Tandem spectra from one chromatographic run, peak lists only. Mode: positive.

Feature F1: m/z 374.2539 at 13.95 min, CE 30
> 50 %: 73.1047,95.8647,111.0804,119.9168,210.9605

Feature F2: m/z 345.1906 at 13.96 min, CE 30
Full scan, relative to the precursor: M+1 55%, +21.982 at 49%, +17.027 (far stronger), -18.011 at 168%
> 50 %: 51.0214,65.4177,73.1156,91.9358,98.3946,120.2988,284.6532

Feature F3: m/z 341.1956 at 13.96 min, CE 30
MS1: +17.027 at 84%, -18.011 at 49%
> 50 %: 61.5942,109.9792,278.5569,326.0403

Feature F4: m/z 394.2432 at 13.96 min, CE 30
> 50 %: 114.9645,133.8616,184.1116,195.1230,345.8991

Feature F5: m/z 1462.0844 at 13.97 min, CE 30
> 50 %: 577.5188,603.5345 | ≤ 15 %: 265.2530,578.5256,604.5347

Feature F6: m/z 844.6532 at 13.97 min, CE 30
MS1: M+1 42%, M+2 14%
> 50 %: 184.0730 | ≤ 15 %: 159.1594,253.2402,786.6142

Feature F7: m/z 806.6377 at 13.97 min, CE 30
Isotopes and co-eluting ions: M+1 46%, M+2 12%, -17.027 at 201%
> 50 %: 184.0730 | ≤ 15 %: 267.0279,304.9122,701.2568

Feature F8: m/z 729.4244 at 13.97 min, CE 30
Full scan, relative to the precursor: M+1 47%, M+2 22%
> 50 %: 427.2509 | ≤ 15 %: 129.0693,285.1716,303.1826,428.2516,703.7837

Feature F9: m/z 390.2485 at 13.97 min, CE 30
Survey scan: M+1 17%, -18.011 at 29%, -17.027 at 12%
> 50 %: 149.0231 | ≤ 15 %: 76.0623,79.9522,88.1118,167.0336

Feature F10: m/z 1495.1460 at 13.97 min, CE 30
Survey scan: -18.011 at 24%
> 50 %: 184.0732 | 15–50 %: 603.5366 | ≤ 15 %: 185.0765,186.0782,386.2678,577.5250,604.5427,775.6025

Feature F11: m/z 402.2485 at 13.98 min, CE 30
> 50 %: 71.6026,88.1123,129.9150

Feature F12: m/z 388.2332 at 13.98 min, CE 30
> 50 %: 88.1120 | 15–50 %: 89.9526,117.9023,120.5890,188.5372

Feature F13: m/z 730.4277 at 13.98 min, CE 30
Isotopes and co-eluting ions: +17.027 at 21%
> 50 %: 427.2541,428.2540 | 15–50 %: 589.5209 | ≤ 15 %: 165.8565,297.2625

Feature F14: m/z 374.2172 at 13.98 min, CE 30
> 50 %: 83.9868,219.4495,222.6761,293.2286

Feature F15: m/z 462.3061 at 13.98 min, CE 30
> 50 %: 51.9664,64.5374,69.0249,102.1287,179.5406

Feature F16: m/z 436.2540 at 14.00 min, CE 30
> 50 %: 149.0235 | 15–50 %: 80.9237,126.9437,157.9820,181.0374,218.8142,404.1008

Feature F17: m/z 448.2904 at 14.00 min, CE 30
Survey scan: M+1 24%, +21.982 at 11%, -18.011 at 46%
> 50 %: 88.1120 | 15–50 %: 56.8705,93.5624,136.2682,157.0821,441.7910

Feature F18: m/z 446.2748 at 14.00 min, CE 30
> 50 %: 88.1121,97.0643,98.9387,99.0867,327.1143 | 15–50 %: 184.8488

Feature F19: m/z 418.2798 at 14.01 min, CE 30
> 50 %: 52.6055,88.1117,92.7315,94.4916,124.5683,334.9217

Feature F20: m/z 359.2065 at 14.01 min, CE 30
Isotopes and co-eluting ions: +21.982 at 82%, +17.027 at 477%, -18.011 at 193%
> 50 %: 53.1234,101.1714,115.6155,129.5267,154.2572,303.8148

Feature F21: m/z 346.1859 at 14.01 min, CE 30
> 50 %: 56.0480,68.9444,88.1118,113.0594,115.0730,130.8455,195.8642

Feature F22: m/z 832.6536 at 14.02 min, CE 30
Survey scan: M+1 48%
> 50 %: 184.0731 | ≤ 15 %: 774.6017

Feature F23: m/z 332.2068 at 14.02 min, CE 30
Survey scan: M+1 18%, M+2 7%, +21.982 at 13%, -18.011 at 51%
> 50 %: 79.0475,149.0022,225.4577,255.8017

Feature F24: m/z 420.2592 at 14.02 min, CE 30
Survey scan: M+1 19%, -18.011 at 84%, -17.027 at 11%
> 50 %: 70.9921,106.2804,201.4949,390.8025

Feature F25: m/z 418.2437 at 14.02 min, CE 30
> 50 %: 92.9538,94.0652,182.8008,228.7890,308.8689

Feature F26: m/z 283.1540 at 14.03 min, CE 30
> 50 %: 60.8118,69.8228,92.2295,101.1919,140.0930,146.2145

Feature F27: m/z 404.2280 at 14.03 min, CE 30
> 50 %: 54.7368,87.6189,87.8649,105.4031,110.4338,110.7893,150.7979,170.3169,374.7783

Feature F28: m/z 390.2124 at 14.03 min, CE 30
> 50 %: 149.0228 | ≤ 15 %: 50.4397,116.3818,167.0338,209.8195,225.7268

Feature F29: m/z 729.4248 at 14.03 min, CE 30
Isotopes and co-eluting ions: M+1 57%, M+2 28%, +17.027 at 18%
> 50 %: 427.2521,428.2535,429.2503 | 15–50 %: 593.1937

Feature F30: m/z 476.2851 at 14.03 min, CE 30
> 50 %: 95.5704,147.3499,232.6570,275.2290,311.7040

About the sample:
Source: Caenorhabditis elegans
Mass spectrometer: Thermo Orbitrap ID-X Tribrid
Study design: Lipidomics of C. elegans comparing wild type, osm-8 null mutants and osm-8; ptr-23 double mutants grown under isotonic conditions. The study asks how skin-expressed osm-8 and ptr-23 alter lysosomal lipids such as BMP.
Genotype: wild type
Material: whole worms (day 1 adults)
Time: day 1 adult
Medium: NGM plates with OP50, 51 mM NaCl
Method: positive mode lipidomics, C18
Title: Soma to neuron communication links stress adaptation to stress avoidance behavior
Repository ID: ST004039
